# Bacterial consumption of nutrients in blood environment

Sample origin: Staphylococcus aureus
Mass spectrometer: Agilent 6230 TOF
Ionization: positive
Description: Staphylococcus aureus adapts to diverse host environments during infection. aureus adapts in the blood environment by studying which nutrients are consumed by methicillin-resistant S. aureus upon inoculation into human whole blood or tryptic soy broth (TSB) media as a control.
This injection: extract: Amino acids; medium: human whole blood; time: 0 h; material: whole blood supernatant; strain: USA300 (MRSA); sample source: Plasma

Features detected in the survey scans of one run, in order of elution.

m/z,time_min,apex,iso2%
57.017,9.99,8.5e3,-
84.907,9.99,8.1e3,-
295.220,10.00,9.1e3,-
508.257,10.00,9.1e3,-
321.147,10.02,1.3e4,-
482.310,10.04,1.1e4,-
137.078,10.05,1.6e4,-
230.170,10.05,1.5e4,-
430.257,10.05,1.0e4,-
61.050,10.05,8.8e3,-
242.045,10.07,1.0e4,-
228.158,10.12,1.0e4,-
277.121,10.14,8.8e3,-
615.287,10.15,1.1e4,-
84.914,10.20,1.0e4,-
261.143,10.20,7.9e3,-
258.153,10.22,2.3e4,-
207.211,10.24,1.3e4,-
430.259,10.24,9.7e3,-
106.083,10.30,3.8e4,-
96.925,10.30,8.1e3,-
520.346,10.32,8.0e3,-
429.317,10.37,1.0e4,-
355.286,10.37,9.0e3,-
241.163,10.40,1.9e4,-
55.034,10.40,1.3e4,-
82.995,10.40,9.3e3,-
72.086,10.40,8.5e3,-
355.279,10.42,8.8e3,-
241.160,10.44,2.0e4,-
87.096,10.45,4.7e4,-
78.096,10.45,2.4e4,-
61.045,10.47,1.2e4,-
300.974,10.47,1.1e4,-
263.020,10.49,9.4e3,-
482.409,10.49,8.9e3,-
285.001,10.49,8.9e3,-
258.108,10.49,8.8e3,-
209.108,10.49,8.1e3,-
278.994,10.49,8.0e3,-
162.085,10.50,5.0e4,-
140.037,10.50,3.5e4,-
186.229,10.50,2.8e4,-
152.075,10.50,2.8e4,-
131.121,10.50,1.9e4,-
300.978,10.50,1.2e4,-
207.214,10.50,9.9e3,-
137.077,10.50,9.0e3,-
148.121,10.54,9.1e3,-
322.196,10.54,8.0e3,-
294.216,10.55,3.0e4,-
144.989,10.55,3.0e4,-
179.102,10.55,2.5e4,-
116.123,10.55,2.3e4,-
194.126,10.55,2.1e4,-
262.189,10.55,1.5e4,-
146.987,10.55,1.4e4,-
328.294,10.55,1.4e4,-
57.025,10.55,1.2e4,-
92.076,10.55,1.1e4,-
158.161,10.55,1.0e4,-
217.114,10.55,1.0e4,-
487.363,10.55,9.0e3,-
207.070,10.55,8.5e3,-
214.136,10.57,9.6e3,-
1079.606,10.59,8.3e3,-
255.058,10.60,1.4e4,-
399.311,10.64,2.1e4,-
244.152,10.64,7.9e3,-
78.029,10.65,8.0e3,-
169.091,10.67,1.5e4,-
385.296,10.67,7.9e3,-
87.060,10.70,1.4e4,-
427.103,10.70,1.0e4,-
229.134,10.70,8.8e3,-
274.085,10.72,3.4e4,-
315.152,10.72,2.2e4,-
214.060,10.72,1.4e4,-
491.224,10.72,1.2e4,-
165.109,10.74,1.0e4,-
188.206,10.77,2.0e4,-
630.327,10.79,1.1e4,-
304.088,10.80,1.4e4,-
401.134,10.80,8.5e3,-
178.130,10.82,4.3e4,-
165.112,10.82,1.1e4,-
255.057,10.84,2.7e4,-
157.056,10.84,1.2e4,-
224.087,10.84,1.1e4,-
146.984,10.85,1.6e4,-
399.249,10.85,9.9e3,-
166.101,10.85,8.9e3,-
604.390,10.85,8.3e3,-
185.074,10.87,8.6e3,-
596.403,10.89,1.8e4,-
155.130,10.89,1.1e4,-
185.071,10.89,9.3e3,-
293.176,10.89,8.8e3,-
305.166,10.89,8.5e3,-
264.118,10.89,8.5e3,-
365.177,10.89,8.0e3,-
215.132,10.89,7.9e3,-
261.139,10.90,1.2e4,-
588.417,10.90,9.7e3,-
355.286,10.90,9.2e3,-
130.098,10.90,8.8e3,-
182.133,10.92,1.1e4,-
394.881,10.92,9.5e3,-
127.023,10.92,9.5e3,-
215.133,10.92,8.6e3,-
265.180,10.94,1.5e4,-
144.986,10.95,3.5e4,-
277.144,10.95,2.5e4,-
242.931,10.95,2.1e4,-
61.049,10.95,1.7e4,-
127.077,10.95,8.7e3,-
136.123,10.95,7.8e3,-
149.025,10.97,3.4e4,-
143.124,10.97,2.9e4,-
290.076,10.97,1.3e4,-
137.075,10.99,2.4e4,-
290.072,10.99,1.5e4,-
285.170,11.00,1.3e4,-
838.443,11.02,1.1e4,-
582.331,11.05,3.0e4,-
229.131,11.05,8.2e3,-
143.151,11.07,1.4e4,-
310.919,11.07,1.3e4,-
162.149,11.07,1.2e4,-
304.087,11.09,1.6e4,-
763.916,11.09,1.3e4,-
753.429,11.10,8.6e3,-
322.199,11.15,1.2e4,-
364.058,11.15,1.0e4,-
58.067,11.17,4.6e4,-
242.077,11.17,9.9e3,-
321.205,11.19,3.9e4,-
752.925,11.20,9.9e3,-
764.418,11.22,1.1e4,-
298.063,11.24,3.7e4,-
582.330,11.24,3.5e4,-
122.929,11.24,2.4e4,-
604.314,11.24,1.1e4,-
116.118,11.27,2.8e4,-
153.115,11.27,1.1e4,-
271.188,11.29,3.3e4,-
310.921,11.29,1.3e4,-
378.907,11.29,1.1e4,-
243.137,11.30,8.6e3,-
95.064,11.32,2.3e4,-
150.134,11.34,2.7e4,-
174.944,11.34,2.2e4,-
631.282,11.34,8.2e3,-
230.190,11.35,3.3e4,-
271.185,11.35,3.1e4,-
199.996,11.35,1.3e4,-
293.175,11.35,9.9e3,-
553.173,11.37,4.0e4,-
364.059,11.37,4.0e4,-
156.051,11.37,2.7e4,-
259.114,11.37,2.2e4,-
95.067,11.37,2.2e4,-
605.186,11.37,1.8e4,-
416.071,11.37,1.7e4,-
432.046,11.37,1.3e4,-
317.167,11.37,1.2e4,-
170.130,11.37,9.3e3,-
484.061,11.37,8.2e3,-
149.021,11.40,4.2e4,-
157.049,11.40,1.1e4,-
294.946,11.42,8.9e3,-
169.091,11.44,2.4e4,-
265.180,11.44,1.8e4,-
207.069,11.44,1.7e4,-
103.130,11.44,1.6e4,-
217.113,11.44,1.5e4,-
82.995,11.44,1.1e4,-
265.175,11.45,1.9e4,-
166.103,11.45,1.4e4,-
143.004,11.45,9.5e3,-
142.116,11.47,1.7e4,-
165.107,11.47,1.6e4,-
226.957,11.47,1.6e4,-
131.059,11.47,1.2e4,-
241.026,11.47,9.4e3,-
87.056,11.49,2.9e4,-
148.076,11.49,2.8e4,-
182.142,11.49,2.6e4,-
158.970,11.49,2.3e4,-
177.148,11.49,1.0e4,-
80.949,11.49,8.2e3,-
121.120,11.50,5.1e4,-
109.078,11.50,3.2e4,-
182.139,11.50,2.4e4,-
110.061,11.50,2.3e4,-
207.066,11.50,1.7e4,-
191.053,11.50,8.1e3,-
189.056,11.52,3.3e4,-
269.107,11.52,2.9e4,-
158.967,11.52,2.4e4,-
137.109,11.52,1.1e4,-
447.149,11.52,8.9e3,-
285.114,11.52,8.1e3,-
156.581,11.54,1.4e4,-
277.157,11.54,8.3e3,-
272.189,11.54,8.0e3,-
178.127,11.55,4.5e4,-
310.210,11.55,1.3e4,-
168.092,11.55,1.2e4,-
86.061,11.55,1.0e4,-
283.115,11.55,8.7e3,-
153.101,11.55,8.7e3,-
69.046,11.57,3.0e4,-
250.183,11.57,1.1e4,-
273.165,11.57,1.1e4,-
365.174,11.57,9.0e3,-
151.089,11.57,8.5e3,-
369.231,11.57,8.2e3,-
284.007,11.59,8.3e3,-
194.036,11.60,5.1e4,-
178.125,11.60,4.7e4,-
200.043,11.60,4.4e4,-
216.018,11.60,3.3e4,-
405.115,11.60,1.7e4,-
158.157,11.60,1.6e4,-
215.129,11.60,1.6e4,-
259.144,11.60,1.6e4,-
377.098,11.60,1.5e4,-
268.034,11.60,1.2e4,-
393.078,11.60,1.2e4,-
336.020,11.60,1.0e4,-
391.086,11.60,9.3e3,-
287.101,11.60,8.6e3,-
57.072,11.60,8.0e3,-
351.994,11.60,8.0e3,-
253.127,11.60,8.0e3,-
295.154,11.62,1.7e4,-
166.098,11.62,1.3e4,-
311.148,11.62,1.3e4,-
293.168,11.62,1.2e4,-
355.130,11.62,9.9e3,-
505.196,11.62,9.2e3,-
217.015,11.62,8.3e3,-
62.061,11.62,8.0e3,-
322.192,11.64,1.3e4,-
355.286,11.64,1.2e4,-
143.068,11.64,1.1e4,-
136.118,11.64,1.0e4,-
279.156,11.64,8.2e3,-
147.100,11.65,5.1e4,-
337.178,11.65,2.2e4,-
422.306,11.65,1.0e4,-
353.136,11.65,1.0e4,-
447.153,11.65,9.7e3,-
169.090,11.67,2.3e4,-
319.169,11.67,1.2e4,-
484.327,11.69,1.5e4,-
251.120,11.69,1.4e4,-
430.252,11.69,1.1e4,-
166.597,11.69,1.1e4,-
241.080,11.69,1.1e4,-
473.345,11.70,2.2e4,-
155.127,11.70,1.7e4,-
355.123,11.70,1.4e4,-
177.064,11.72,1.7e4,-
354.122,11.72,1.4e4,-
193.038,11.72,1.0e4,-
374.158,11.74,2.0e4,-
331.151,11.74,1.1e4,-
266.164,11.75,3.7e4,-
219.088,11.75,2.9e4,-
352.178,11.75,2.3e4,-
350.331,11.77,1.7e4,-
293.192,11.77,1.6e4,-
235.065,11.77,1.4e4,-
277.165,11.77,1.1e4,-
525.288,11.77,9.1e3,-
238.132,11.79,2.4e4,-
393.201,11.79,2.1e4,-
387.190,11.79,1.9e4,-
545.328,11.79,1.8e4,-
523.341,11.79,1.4e4,-
367.158,11.79,1.0e4,-
215.080,11.79,8.9e3,-
148.073,11.80,2.6e4,-
255.142,11.80,1.2e4,-
519.269,11.82,1.6e4,-
265.181,11.82,1.3e4,-
329.193,11.82,8.7e3,-
171.056,11.84,2.7e4,-
231.148,11.84,1.6e4,-
485.261,11.84,1.4e4,-
71.065,11.84,1.4e4,-
541.260,11.84,1.2e4,-
378.199,11.84,1.0e4,-
677.337,11.84,8.7e3,-
507.225,11.84,8.6e3,-
196.111,11.84,8.0e3,-
1003.465,11.84,8.0e3,-
580.319,11.84,7.8e3,-
513.247,11.85,3.6e4,-
135.104,11.85,2.9e4,-
345.157,11.85,2.3e4,-
681.326,11.85,2.3e4,-
301.188,11.85,2.2e4,-
323.174,11.85,2.1e4,-
520.256,11.85,1.6e4,-
849.408,11.85,1.4e4,-
604.291,11.85,1.3e4,-
523.255,11.85,1.1e4,-
597.278,11.85,1.1e4,-
697.314,11.85,1.1e4,-
605.277,11.85,1.0e4,-
491.264,11.85,9.9e3,-
682.318,11.85,9.5e3,-
865.387,11.85,8.6e3,-
520.344,11.85,8.5e3,-
607.301,11.85,8.3e3,-
517.256,11.87,1.6e4,-
509.260,11.87,1.4e4,-
612.289,11.87,1.3e4,-
498.266,11.87,9.3e3,-
615.299,11.87,8.5e3,-
343.210,11.89,4.0e4,-
539.300,11.89,1.3e4,-
188.141,11.89,1.3e4,-
717.335,11.89,1.1e4,-
723.347,11.89,9.1e3,-
625.321,11.89,8.3e3,-
533.280,11.90,3.3e4,-
381.174,11.90,1.9e4,-
614.311,11.90,1.2e4,-
549.255,11.90,1.1e4,-
622.301,11.90,9.1e3,-
587.279,11.90,8.3e3,-
591.249,11.90,8.2e3,-
309.169,11.92,4.9e4,-
158.097,11.92,1.4e4,-
530.267,11.92,1.4e4,-
701.358,11.92,1.3e4,-
363.249,11.92,1.1e4,-
698.349,11.92,9.8e3,-
706.333,11.92,9.0e3,-
344.219,11.94,9.6e3,-
261.133,11.94,9.5e3,-
538.258,11.94,8.7e3,-
703.330,11.97,2.2e4,-
377.176,11.97,1.6e4,-
787.369,11.97,1.5e4,-
871.411,11.97,1.2e4,-
427.162,11.97,1.1e4,-
585.245,11.97,1.0e4,-
1047.480,11.97,1.0e4,-
790.374,11.97,8.1e3,-
780.368,11.97,8.0e3,-
505.274,11.99,4.3e4,-
611.300,11.99,4.0e4,-
207.057,11.99,4.0e4,-
524.252,11.99,3.7e4,-
513.259,11.99,3.7e4,-
863.426,11.99,3.5e4,-
543.231,11.99,3.3e4,28
535.246,11.99,3.1e4,-
619.286,11.99,3.0e4,-
477.276,11.99,3.0e4,-
375.146,11.99,3.0e4,-
56.050,11.99,2.5e4,-
711.317,11.99,2.3e4,-
689.321,11.99,2.1e4,-
695.842,11.99,2.0e4,-
779.382,11.99,1.9e4,-
1031.510,11.99,1.9e4,-
879.399,11.99,1.7e4,-
700.318,11.99,1.7e4,-
608.292,11.99,1.6e4,-
532.240,11.99,1.5e4,-
521.244,11.99,1.5e4,-
461.294,11.99,1.2e4,-
645.345,11.99,1.2e4,-
627.276,11.99,1.1e4,-
249.125,11.99,1.1e4,-
595.250,11.99,1.1e4,-
793.329,11.99,1.0e4,-
205.156,11.99,1.0e4,-
513.759,11.99,1.0e4,-
776.369,11.99,9.9e3,-
784.363,11.99,9.6e3,-
494.278,11.99,9.6e3,-
640.286,11.99,9.3e3,-
763.329,11.99,9.3e3,-
818.360,11.99,9.1e3,-
831.323,11.99,8.8e3,-
564.232,11.99,8.8e3,-
663.241,11.99,8.5e3,-
991.462,11.99,8.4e3,-
1010.453,11.99,8.1e3,-
61.030,12.00,4.1e4,-
499.237,12.00,2.8e4,-
527.758,12.00,2.4e4,-
232.108,12.00,2.0e4,-
